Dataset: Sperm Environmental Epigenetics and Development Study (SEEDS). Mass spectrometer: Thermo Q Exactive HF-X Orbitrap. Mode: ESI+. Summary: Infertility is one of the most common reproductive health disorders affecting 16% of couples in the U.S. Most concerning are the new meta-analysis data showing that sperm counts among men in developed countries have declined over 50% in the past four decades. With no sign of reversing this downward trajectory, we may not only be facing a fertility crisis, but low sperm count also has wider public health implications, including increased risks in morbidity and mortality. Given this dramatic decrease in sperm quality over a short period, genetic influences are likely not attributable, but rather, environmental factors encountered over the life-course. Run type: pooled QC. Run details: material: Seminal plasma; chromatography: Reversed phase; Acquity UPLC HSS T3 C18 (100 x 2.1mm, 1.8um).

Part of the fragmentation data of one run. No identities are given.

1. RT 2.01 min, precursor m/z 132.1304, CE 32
MZ,INTENSITY %
86.0965,100

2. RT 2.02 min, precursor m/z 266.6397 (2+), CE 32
MZ,INTENSITY %
183.1130,100
84.0444,64
286.1510,48
367.2084,42
102.0550,38
72.0810,37
304.1616,35
70.0652,26
112.0872,18
130.0504,17
184.1106,14
248.6301,10
115.0868,10
157.1090,9
56.0499,9
287.1436,9
339.2143,9
234.6315,9
211.1080,8
403.2272,8
385.2188,7
239.1502,7

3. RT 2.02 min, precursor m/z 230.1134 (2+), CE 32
MZ,INTENSITY %
110.0600,100
156.5872,69
175.1193,53
84.0445,46
286.1516,34
128.0707,30
304.1620,26
82.0652,26
165.5927,21
212.1024,19
116.0707,18
70.0652,13
330.1786,12
102.0551,12
221.1081,10
157.0879,10
158.0928,9
287.1472,8
74.0603,7
112.0875,7
120.0662,6
269.1262,6

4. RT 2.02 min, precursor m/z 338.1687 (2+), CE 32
MZ,INTENSITY %
258.1447,100
84.0444,95
72.0809,82
129.1022,80
355.1608,65
147.1133,63
130.0861,40
84.0807,35
275.1711,28
257.1602,27
102.0551,26
431.2632,21
101.0712,20
181.0601,19
227.0662,17
240.1339,16
320.6510,13
284.0885,13
259.1496,11
226.1183,11
157.0984,10
70.0287,9

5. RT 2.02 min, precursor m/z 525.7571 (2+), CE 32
MZ,INTENSITY %
525.7581,100
110.0715,20
431.2719,12
84.0445,12
101.0711,11
568.3319,8
129.1022,7
517.2459,6
227.0653,6
481.2321,5
84.0808,4
355.1278,4
221.1032,4
516.7554,4
129.0666,4
181.0603,3
404.2148,3
412.7268,3
490.2418,3
218.1497,3
284.6662,3
342.2268,3

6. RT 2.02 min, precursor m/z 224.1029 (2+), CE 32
MZ,INTENSITY %
226.0435,100
228.0224,9
208.0331,7
227.0412,7

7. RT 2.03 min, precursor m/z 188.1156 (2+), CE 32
MZ,INTENSITY %
179.0228,100
161.0123,58
130.0866,23
143.0015,23
86.9755,22
56.9651,20
147.1131,19
197.0336,15
84.0808,15
74.9754,14
141.1021,11
88.0394,10
84.9599,9
166.0850,7
86.0961,6
110.0236,5
173.9930,5
129.1020,5

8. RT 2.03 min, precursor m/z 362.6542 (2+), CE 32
MZ,INTENSITY %
110.0714,100
362.6553,64
84.0808,54
187.1072,27
84.0445,24
324.5013,24
132.1021,23
369.6802,22
129.1026,21
130.0868,18
156.0763,16
356.8376,15
147.1127,13
102.0553,13
86.0969,11
72.0806,11
321.1755,10
70.0654,10
324.8378,9
88.0391,9
357.1685,8
383.6773,8

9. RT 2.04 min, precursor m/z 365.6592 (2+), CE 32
MZ,INTENSITY %
70.0652,100
85.0285,97
185.0820,94
116.0707,74
87.0552,50
307.0532,35
501.2368,31
104.1068,30
88.0396,25
262.0165,19
193.9880,14
70.0288,14
83.0493,13
138.0545,13
196.0610,12
130.0869,12
84.0808,12
186.0839,12
255.1084,11
144.1023,11
168.0660,11
60.0812,11

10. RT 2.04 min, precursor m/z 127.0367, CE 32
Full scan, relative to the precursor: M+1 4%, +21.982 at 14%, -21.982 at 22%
MZ,INTENSITY %
127.0374,100
82.0652,29
109.0287,21
84.0812,16

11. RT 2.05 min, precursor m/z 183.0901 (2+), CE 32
MZ,INTENSITY %
137.0792,100
166.0579,67
244.1543,39
72.0808,35
84.0446,32
86.9902,26
124.0474,26
85.0285,24
138.0917,23
160.0884,21
58.9953,21
148.0476,18
162.1123,16
136.0762,13
120.0532,12
69.0338,12
123.0454,9
185.0823,9
105.0009,8
155.0577,7
155.1190,7
55.0548,7

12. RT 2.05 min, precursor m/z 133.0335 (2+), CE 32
MZ,INTENSITY %
87.1002,100
86.0966,24
56.9426,20
88.9686,17
104.9633,16
74.9530,14
118.9436,11
86.9528,11
100.9325,10
72.9376,8
90.9482,5
102.9476,5

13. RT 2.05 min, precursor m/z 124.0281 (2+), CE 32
MZ,INTENSITY %
96.0420,100
140.0345,46
112.0383,33
143.0008,31
90.0144,27
161.0115,26
68.0491,24
105.9343,22
69.0332,22
56.9648,21
97.0276,17
106.0285,16
95.0487,14
111.0231,12
97.0398,11
191.5333,10
82.0738,9
96.0791,8
53.0226,8
82.0639,8
133.9787,8
72.9344,8

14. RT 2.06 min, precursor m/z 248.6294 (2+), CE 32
MZ,INTENSITY %
183.1133,100
286.1515,82
84.0445,69
72.0808,56
203.0494,37
157.1088,29
70.0654,28
112.0868,23
158.9737,16
130.0500,16
176.9832,15
143.0018,14
179.0240,13
385.2194,12
367.2104,12
193.9892,11
203.0015,11
138.0915,11
227.1037,11
184.1151,10
161.0137,10
102.0550,9

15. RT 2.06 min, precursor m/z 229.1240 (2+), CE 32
MZ,INTENSITY %
110.0715,100
74.0601,98
251.1500,82
243.1084,68
84.0445,58
56.0497,49
166.0612,46
225.0979,36
356.1934,35
142.0862,26
234.1236,26
338.1839,21
58.0654,19
249.1345,18
223.1547,15
187.1448,14
169.1340,14
86.0966,13
106.0495,12
252.1531,11
210.9902,11
60.0445,10

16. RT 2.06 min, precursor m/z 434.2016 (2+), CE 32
MZ,INTENSITY %
434.2017,100
129.1024,61
110.0714,59
84.0808,27
425.6932,16
425.1945,16
84.0446,15
240.1365,14
239.1149,12
257.1240,11
355.1594,10
360.6783,9
222.1237,8
374.6742,8
383.6819,7
120.0655,6
375.1734,6
221.1040,6
628.2739,6
195.1142,6
403.1983,5
249.0980,5

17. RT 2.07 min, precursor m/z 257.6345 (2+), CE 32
MZ,INTENSITY %
183.1130,100
84.0445,71
286.1511,49
367.2089,43
72.0809,43
102.0551,35
70.0653,33
304.1617,28
112.0871,25
130.0501,21
157.1090,18
184.1116,13
115.0867,13
104.1069,11
339.2120,9
287.1432,9
239.1517,8
56.0496,8
385.2213,7
148.0615,7
185.1031,7
155.1174,7

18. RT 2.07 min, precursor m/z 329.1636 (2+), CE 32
MZ,INTENSITY %
147.0765,100
130.0501,56
155.0816,29
84.0444,23
183.0766,19
101.0711,18
102.0551,14
72.0810,8
258.1459,8
129.1017,8
84.0811,5
218.1149,5
355.1619,4
130.0861,4

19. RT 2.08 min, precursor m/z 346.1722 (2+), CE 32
MZ,INTENSITY %
187.1080,100
477.2412,58
72.0808,31
105.0655,12
127.0863,12
142.0862,11
390.2123,11
84.0443,11
215.1018,10
88.0388,9
187.1445,9
110.0721,8
478.2481,8
60.0449,7
396.2139,5
70.0650,5
129.1010,5
171.6534,4
81.8166,4

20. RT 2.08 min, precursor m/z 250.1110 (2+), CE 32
MZ,INTENSITY %
86.0962,100
156.0769,56
186.0224,42
110.0717,36
148.0764,34
84.0448,28
204.1264,22
232.0758,22
288.1566,20
204.0430,17
84.0796,16
214.0706,15
386.1317,15

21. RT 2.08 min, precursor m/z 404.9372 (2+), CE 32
MZ,INTENSITY %
110.0715,100
84.0440,28
143.1183,21
129.1009,15
275.1912,15
86.0960,14
240.1540,12
83.0617,9
284.6691,9
288.1345,9
84.0805,8
133.0614,8
101.0711,8

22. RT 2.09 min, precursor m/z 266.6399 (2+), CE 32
MZ,INTENSITY %
183.1129,100
84.0445,71
286.1508,52
367.2091,47
102.0550,40
72.0809,36
304.1614,34
70.0653,29
112.0867,21
130.0498,17
184.1123,16
157.1080,13
287.1476,10
248.6303,9
115.0868,8
339.2117,8
385.2182,8
239.1500,8
368.2105,7
148.0610,7
56.0498,7
211.1077,7

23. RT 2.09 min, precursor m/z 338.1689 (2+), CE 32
MZ,INTENSITY %
258.1452,100
84.0445,94
129.1023,84
72.0810,76
147.1128,65
355.1617,64
84.0808,39
130.0863,38
275.1707,26
257.1602,26
102.0550,26
101.0712,22
181.0603,22
431.2594,21
320.6495,17
240.1344,16
227.0654,16
284.0875,16
129.0658,14
110.0711,13
157.0973,12
383.1547,12

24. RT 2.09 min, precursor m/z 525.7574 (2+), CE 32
MZ,INTENSITY %
525.7578,100
110.0713,20
431.2724,12
84.0444,11
101.0710,10
568.3314,9
129.1020,7
517.2508,6
355.1253,6
481.2338,6
84.0808,5
227.0657,4
404.2163,4
129.0666,4
284.6690,3
412.7304,3
516.7510,3
181.0615,3
490.2371,3
221.1035,3
197.1026,3
244.0912,3

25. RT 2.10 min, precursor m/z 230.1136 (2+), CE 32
MZ,INTENSITY %
74.0601,100
84.0445,88
110.0740,70
56.0499,52
252.1521,51
243.1093,43
244.1128,38
156.5877,37
251.1510,36
185.9064,30
111.0754,30
110.0592,29
357.1979,28
166.0623,28
175.1194,26
196.0615,26
226.1016,25
286.1531,24
225.0982,23
215.9156,21
106.0499,20
167.0653,20

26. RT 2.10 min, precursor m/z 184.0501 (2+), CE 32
MZ,INTENSITY %
84.0445,100
201.9233,41
203.0342,29
167.0604,20
158.0139,18
140.0034,13
136.0759,13
72.0809,13
138.0854,12
70.0657,10
219.9362,10
166.0515,9
73.0853,9
167.7936,8
142.0156,8

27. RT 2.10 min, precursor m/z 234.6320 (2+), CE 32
MZ,INTENSITY %
84.0444,100
102.0549,87
367.2081,69
70.0654,62
183.1127,50
112.0867,44
216.0548,39
115.0861,38
148.9897,37
56.0498,37
84.9594,24
339.2117,23
72.0803,22
184.1095,20
185.1019,19
145.0489,18
206.0691,16
217.0449,16
86.0964,16
189.0432,15
238.5407,14
429.5537,13

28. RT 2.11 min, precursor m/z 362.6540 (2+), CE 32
MZ,INTENSITY %
110.0714,100
84.0807,51
362.6574,47
84.0443,28
129.1026,24
324.5026,21
187.1081,21
156.0773,21
130.0866,14
102.0553,12
112.0865,11
339.6534,11
321.1689,11
369.6804,10
356.8410,10
88.0393,9
147.1134,9
72.0809,9
318.8295,7
427.1861,7
312.1624,6
70.0647,6

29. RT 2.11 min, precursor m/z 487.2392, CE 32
MZ,INTENSITY %
487.2351,100
129.1022,66
84.0814,56
84.0452,28
435.2044,27
70.0648,26
68.8792,22

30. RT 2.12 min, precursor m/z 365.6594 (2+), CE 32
MZ,INTENSITY %
70.0653,100
116.0707,80
87.0554,61
501.2412,35
88.0392,32
70.0290,20
138.0550,20
616.2560,14
386.2131,13
319.1150,12
185.0566,11
348.6326,11
112.0872,10
255.1099,10
327.6292,9
502.2381,9
196.0629,8
168.0671,8
184.0731,8
143.0456,8
272.1367,7
98.0242,7

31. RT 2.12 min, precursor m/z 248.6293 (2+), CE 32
MZ,INTENSITY %
183.1131,100
286.1512,89
203.0490,76
84.0446,65
72.0809,49
234.9525,31
157.1085,27
70.0656,25
84.9596,23
112.0869,21
230.1396,16
143.0022,16
174.9003,15
138.0925,15
130.0504,14
192.9122,13
385.2164,13
367.2112,13
124.9912,13
146.0268,12
102.0552,11
161.0116,11

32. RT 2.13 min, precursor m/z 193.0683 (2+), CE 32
MZ,INTENSITY %
136.0619,100
170.0654,54
56.0498,24
88.0216,15
284.0814,12
170.5674,9
165.0077,8
84.9598,7
174.9921,6
146.9968,6
129.0182,6
137.0643,6
100.9909,5
128.9863,5

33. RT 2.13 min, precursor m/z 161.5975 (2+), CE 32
MZ,INTENSITY %
84.9597,100
147.9571,42
120.0808,33
133.0174,23
103.9397,20
115.9675,18
56.9652,16
115.0390,13
133.9779,13
113.0236,13
97.0283,12
175.1192,12
118.9548,12
146.9945,11
116.0711,10
130.9546,9
115.0069,9
102.9702,9
143.0347,8
175.9516,7
121.9502,7
151.0267,6

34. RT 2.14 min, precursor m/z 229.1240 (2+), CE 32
MZ,INTENSITY %
142.0863,100
74.0601,99
110.0714,91
251.1505,74
243.1093,63
84.0446,54
231.0000,49
56.0499,47
166.0608,40
356.1933,40
184.9110,38
247.0111,35
225.0973,30
70.0654,27
338.1831,25
210.9918,23
234.1240,22
200.9182,21
214.9236,19
249.1352,18
58.0653,18
60.0810,17

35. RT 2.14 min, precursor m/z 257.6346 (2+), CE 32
MZ,INTENSITY %
183.1131,100
84.0446,73
286.1512,48
72.0810,45
367.2066,45
158.1177,43
104.1072,40
102.0552,35
212.1272,34
70.0653,33
304.1632,30
86.0968,28
112.0873,26
125.0713,23
130.0501,19
157.1081,17
184.1110,15
115.0866,13
56.0499,11
230.1385,11
140.0667,10
200.9185,10

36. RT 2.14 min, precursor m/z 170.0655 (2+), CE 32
MZ,INTENSITY %
136.0619,100
56.0498,17
88.0216,14
61.0109,5
137.0645,5
236.0795,5

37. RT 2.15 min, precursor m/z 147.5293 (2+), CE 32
MZ,INTENSITY %
90.9478,100
118.9422,97
147.5294,82
119.0492,70
138.5241,70
84.0442,66
74.9531,56
84.0809,39
130.0498,37
56.9424,36
136.9533,33
130.0862,28
102.0549,28
103.9398,28
129.0177,26
88.9318,23
72.9370,21
100.9321,15
91.0539,14
130.0297,12
120.0560,12
121.9511,11

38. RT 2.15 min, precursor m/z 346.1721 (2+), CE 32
MZ,INTENSITY %
187.1083,100
477.2407,63
72.0810,27
390.2150,22
215.1030,16
142.0866,13
127.0857,13
88.0392,11
84.0443,10
188.1074,9
310.2116,9
341.0042,9
110.0693,9
78.7038,9
144.2219,8
217.3490,8
107.3570,8
281.0035,7
54.4900,7

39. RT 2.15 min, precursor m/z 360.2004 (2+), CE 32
MZ,INTENSITY %
84.0808,100
129.1023,72
110.0717,48
360.2027,47
86.0964,42
351.6870,26
88.0388,16
106.0491,14
226.1180,13
352.1782,11
299.1651,9
70.0289,8
84.0443,8
392.7008,8
393.2068,7
244.1299,7
293.6778,7
60.0446,7
130.1062,7
87.0546,7
355.1731,7
484.2337,6

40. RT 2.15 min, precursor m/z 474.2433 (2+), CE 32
MZ,INTENSITY %
474.2432,100
129.1024,89
84.0808,38
204.1358,16
84.0444,14
240.1359,13
133.0620,11
616.3008,10
465.7282,10
517.2111,9
110.0711,7
315.1679,7
145.0614,7
187.1095,7
744.3586,7
117.0659,6
88.0395,6
703.3157,5
244.0928,5
499.2087,5
121.7594,5
101.0717,5

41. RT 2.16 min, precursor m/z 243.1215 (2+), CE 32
MZ,INTENSITY %
104.1073,100
110.0714,28
86.0967,25
225.0989,23
229.0038,15
221.0692,13
372.1504,13
136.0623,10
184.9119,7
196.9246,7
134.9041,6
84.9602,6
245.0001,6
285.1225,6
184.9715,6
214.9377,5
84.0813,5
208.0694,5
200.9234,5
156.0774,5
224.9160,5
183.9124,4

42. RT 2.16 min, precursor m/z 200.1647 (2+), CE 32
MZ,INTENSITY %
183.9116,100
154.1595,72
200.1654,64
201.9248,42
172.0898,31
86.0961,26
159.0122,21
158.9773,18
186.9645,16
172.9517,15
154.9420,11
157.9823,11
185.9709,10
84.0437,10
136.9308,10
218.3641,10
55.9343,9
69.0695,9
178.8047,9
83.7761,8
50.4532,8

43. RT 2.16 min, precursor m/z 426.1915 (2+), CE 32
MZ,INTENSITY %
426.1902,100
110.0720,43
232.1414,36
84.0445,24
101.0716,22
369.2001,21
175.1231,17
129.0670,10
181.0597,10
361.0782,10
177.4392,9
84.0804,8
80.9109,8

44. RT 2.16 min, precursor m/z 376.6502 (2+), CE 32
MZ,INTENSITY %
376.6512,100
84.0808,54
84.0441,29
129.1018,28
86.0964,25
110.0720,23
302.8003,15
88.0397,14
74.0603,12
87.0553,12
591.7818,12
199.3515,11
79.8134,10

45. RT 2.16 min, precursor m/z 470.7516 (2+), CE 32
MZ,INTENSITY %
129.1028,100
84.0811,87
84.0445,50
110.0719,38
86.0963,34
130.0864,22
466.7479,20
87.0557,19
290.5999,17

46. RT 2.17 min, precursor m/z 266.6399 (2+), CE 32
MZ,INTENSITY %
183.1126,100
84.0446,49
367.2103,45
286.1497,42
72.0809,32
304.1617,28
102.0557,28
130.0511,19
112.0878,18
184.1125,15
70.0655,15
157.1103,15
248.9888,13
248.6306,12
248.8954,11
285.0183,11
284.0343,11
268.9840,11
135.0179,10
239.1500,8
86.0983,8
208.1300,8

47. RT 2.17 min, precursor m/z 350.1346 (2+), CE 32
MZ,INTENSITY %
350.1352,100
292.6213,57
283.6159,51
284.1089,39
226.1026,36
341.6227,20
226.5974,19
84.0809,18
247.1075,14
293.1225,14
235.1075,12
275.1028,9
274.6102,9
234.6151,9
170.5683,8
129.1024,7
247.6074,7
239.1062,6
284.6109,6
341.1286,6
275.6031,6
261.1071,6

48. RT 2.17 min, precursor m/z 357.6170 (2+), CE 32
MZ,INTENSITY %
300.6064,100
84.0809,67
349.1156,51
291.6003,48
70.0288,47
129.1022,35
72.0807,27
349.6082,26
70.0652,24
292.0934,21
278.6133,20
140.0693,18
283.0901,18
311.0808,17
234.0887,16
277.1127,16
225.5761,16
127.0503,15
277.6082,15
260.0863,15
340.6037,14
282.5999,14

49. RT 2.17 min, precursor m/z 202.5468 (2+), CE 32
MZ,INTENSITY %
129.1388,100
112.1122,51

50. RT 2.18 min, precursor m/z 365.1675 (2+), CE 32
MZ,INTENSITY %
70.0653,100
116.0707,71
87.0553,52
501.2390,33
88.0395,26
70.0289,15
616.2626,15
348.6316,13
386.2118,13
185.0544,13
319.1165,10
255.1091,10
272.1356,9
98.0235,8
196.0599,7
626.2482,7
184.0724,7
112.0867,7
387.1644,7
581.1970,6
327.6296,6
339.6277,6

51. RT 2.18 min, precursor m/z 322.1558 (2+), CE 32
MZ,INTENSITY %
226.1189,100
129.1024,67
373.1730,37
72.0809,34
127.0507,29
240.1350,28
84.0809,19
70.0289,17
372.1899,14
239.1511,13
390.1972,10
262.1412,10
227.1193,8
254.1109,8
99.0559,8
134.0455,8
84.0443,8
222.1238,8
145.0616,8
101.0710,6
88.0392,6
155.0455,6

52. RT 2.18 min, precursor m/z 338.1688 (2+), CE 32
MZ,INTENSITY %
84.0444,100
110.0720,94
129.1020,72
84.0805,66
258.1417,59
72.0807,51
114.0541,42
431.2680,38
147.1128,35
159.0762,35
355.1663,32
130.0862,30
102.0546,29
270.1388,29
322.8316,28
136.0397,27
70.0290,27
404.6962,26
676.1537,19
89.3248,17
90.0559,17
63.1445,16

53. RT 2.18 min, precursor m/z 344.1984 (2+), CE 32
MZ,INTENSITY %
344.2010,100
335.6857,90
326.1230,75
287.1761,38
308.1115,26
336.1856,26
299.6925,23
278.1012,16
334.6367,15
280.1168,15
260.0923,15
86.0963,15
296.1145,14
230.6321,12
225.6448,12
84.0442,11
70.0652,11
221.6284,10
165.0548,9
326.6845,8
250.1072,8
298.6436,8

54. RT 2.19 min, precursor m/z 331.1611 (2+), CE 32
MZ,INTENSITY %
129.1025,100
72.0809,56
226.1189,44
70.0289,39
373.1727,35
240.1346,32
262.1399,28
145.0608,23
239.1504,23
173.0559,21
390.1998,19
372.1895,18
84.0810,16
134.0455,15
101.0704,13
546.2870,11
127.0506,11
331.1607,11
157.0979,10
244.1287,8
489.2716,8
272.1293,7

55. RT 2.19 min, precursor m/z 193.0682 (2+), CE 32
MZ,INTENSITY %
136.0620,100
170.0657,51
56.0499,23
88.0216,13
284.0837,13
128.9855,9
146.9967,6
170.5659,6
84.9598,5
174.9908,5
236.0781,4

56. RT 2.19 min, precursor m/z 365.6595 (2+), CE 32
MZ,INTENSITY %
70.0653,100
116.0707,75
87.0554,55
501.2393,35
88.0396,30
70.0291,19
185.0550,15
616.2601,14
386.2121,12
348.6336,11
255.1075,10
112.0875,9
319.1141,9
272.1353,9
196.0621,8
581.2005,7
98.0235,7
387.1714,7
202.0824,6
502.2324,6
626.2465,6
184.0720,6

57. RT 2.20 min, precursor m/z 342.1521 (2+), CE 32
MZ,INTENSITY %
342.1516,100
129.1024,42
72.0809,41
661.3201,30
240.1336,21
262.1389,18
101.0709,17
239.1499,16
84.0810,15
272.1223,11
284.6352,10
373.1699,10
333.6385,9
662.3228,9
84.0446,8
546.2896,8
372.1867,8
244.1294,8
400.1816,7
70.0286,7
334.1345,7
355.1620,7

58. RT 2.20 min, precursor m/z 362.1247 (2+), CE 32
MZ,INTENSITY %
70.0290,100
330.1197,55
344.1132,46
84.0810,33
353.1225,32
317.1251,22
110.0712,22
226.1189,22
330.6175,22
321.1106,19
72.0807,19
339.1207,19
129.1025,17
299.1189,14
308.1223,14
134.0264,13
344.6059,12
312.1027,10
299.6127,10
321.6086,9
127.0507,9
88.0386,9

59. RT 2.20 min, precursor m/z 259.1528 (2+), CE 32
MZ,INTENSITY %
84.0446,100
84.0809,90
197.1277,89
250.1478,85
129.1025,71
147.1134,60
130.0863,55
102.0550,55
196.1454,49
86.0966,47
202.9118,34
164.9000,33
129.0667,31
154.9700,25
241.0827,24
250.6504,22
112.0509,20
353.1850,17
127.0512,17
113.0550,16
224.1387,16
136.9064,15

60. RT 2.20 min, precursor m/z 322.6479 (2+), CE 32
MZ,INTENSITY %
226.1187,100
129.1025,79
373.1727,38
72.0809,37
127.0505,29
240.1339,28
70.0289,21
84.0809,20
372.1880,14
239.1508,13
227.1236,11
390.1989,9
134.0451,9
254.1133,9
99.0553,8
145.0609,8
262.1398,8
222.1242,7
101.0713,7
88.0397,7
173.0557,6
374.1763,6
